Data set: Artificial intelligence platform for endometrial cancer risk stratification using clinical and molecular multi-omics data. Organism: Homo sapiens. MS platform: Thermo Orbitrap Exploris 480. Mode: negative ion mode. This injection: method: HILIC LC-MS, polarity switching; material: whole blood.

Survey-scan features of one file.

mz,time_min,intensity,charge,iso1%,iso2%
464.315,3.57,1.4e7,1,30,-
181.029,3.57,1.3e7,-,-,-
554.302,3.58,6.3e7,1,29,25
139.985,3.58,9.1e6,-,-,-
199.038,3.59,4.0e7,-,-,-
201.035,3.59,1.4e7,1,7,-
1025.633,3.61,1.0e7,1,42,38
552.309,3.61,1.0e7,1,35,-
528.309,3.64,4.2e7,1,31,-
283.264,3.64,2.2e7,1,18,-
508.341,3.65,1.8e8,1,28,5
582.377,3.65,8.8e7,1,31,7
558.334,3.65,5.0e7,1,30,33
556.318,3.65,3.5e7,1,30,-
602.346,3.65,2.3e7,1,32,-
506.325,3.66,1.2e8,1,28,-
580.362,3.66,6.0e7,1,34,-
223.082,3.66,2.1e7,1,11,-
281.248,3.66,1.7e7,-,-,-
163.061,3.66,1.4e7,1,7,-
555.307,3.67,1.3e7,-,-,-
504.309,3.68,1.7e8,1,28,-
578.346,3.68,1.1e8,1,32,-
279.233,3.68,2.2e7,1,19,-
480.309,3.71,5.9e8,1,26,4
554.346,3.71,3.8e8,1,28,6
255.233,3.71,6.6e7,1,16,-
524.278,3.71,3.0e7,1,32,-
1049.684,3.71,1.1e7,1,56,22
239.092,3.72,5.8e7,1,12,1
89.024,3.72,2.3e7,-,-,-
195.103,3.73,1.8e7,1,14,-
500.278,3.75,4.3e7,1,28,-
478.294,3.75,3.7e7,1,28,-
552.330,3.75,9.4e6,1,29,-
151.026,3.76,2.8e7,1,5,-
466.330,3.77,1.5e7,1,26,4
476.278,3.78,6.9e7,1,26,-
452.278,3.79,3.7e7,1,21,3
144.067,3.83,2.1e7,1,7,-
448.306,3.84,1.8e8,1,28,5
134.895,3.89,2.2e7,-,-,-
267.073,3.89,1.6e7,1,10,-
89.024,3.99,1.4e9,1,3,-
208.062,4.02,1.0e7,1,10,-
87.009,4.03,1.3e7,-,-,-
89.020,4.03,1.0e7,-,-,-
89.024,4.06,3.2e9,1,3,1
87.009,4.06,1.5e7,-,-,-
263.104,4.08,4.0e7,1,14,-
197.808,4.08,1.8e7,-,-,-
195.811,4.08,1.4e7,-,-,-
199.805,4.08,9.2e6,-,-,-
221.012,4.09,9.4e7,1,5,3
293.033,4.09,5.2e7,1,11,3
90.028,4.12,1.0e8,-,-,-
89.028,4.12,2.0e7,1,9,-
187.042,4.13,6.7e7,1,7,-
201.038,4.13,1.5e7,1,9,-
186.046,4.13,1.3e7,-,-,-
103.040,4.26,3.7e7,1,4,1
189.040,4.30,1.9e7,1,8,-
243.062,4.33,2.1e7,1,10,2
89.024,4.47,2.0e8,-,-,-
464.302,4.53,9.1e6,1,29,5
164.072,4.62,1.6e8,1,10,-
147.045,4.63,1.6e7,1,11,-
203.083,4.64,1.4e8,1,11,1
256.059,4.64,8.9e6,1,9,33
89.024,4.65,1.3e8,-,-,-
89.024,4.73,1.1e8,-,-,-
130.087,4.74,2.7e8,1,7,-
215.033,4.74,1.4e7,1,8,34
218.103,4.82,1.9e7,1,10,1
182.032,4.90,1.0e8,1,6,1
165.005,4.90,4.4e7,1,5,1
139.026,4.90,3.2e7,1,5,1
387.053,4.90,1.1e7,1,11,2
131.091,4.90,9.6e6,1,6,-
130.087,4.92,1.4e8,1,0,-
146.046,4.94,1.4e7,1,6,-
89.024,4.99,7.6e7,-,-,-
102.020,4.99,9.6e6,1,4,-
148.044,5.05,1.1e7,-,-,-
89.024,5.12,6.5e7,-,-,-
197.808,5.15,1.0e7,-,-,-
944.887,5.22,1.5e7,1,26,9
105.019,5.23,1.6e7,-,-,-
128.035,5.24,3.7e8,1,0,1
207.051,5.24,9.5e6,1,8,2
129.039,5.25,2.1e7,1,1,-
308.099,5.25,1.8e7,1,12,3
199.969,5.27,2.8e7,1,3,9
79.957,5.28,2.4e7,-,-,-
105.019,5.28,2.0e7,1,4,-
124.007,5.29,4.0e8,1,0,4
296.100,5.32,1.2e7,1,14,-
271.004,5.32,1.1e7,1,4,3
89.024,5.34,5.4e7,-,-,-
132.030,5.34,2.3e7,1,5,-
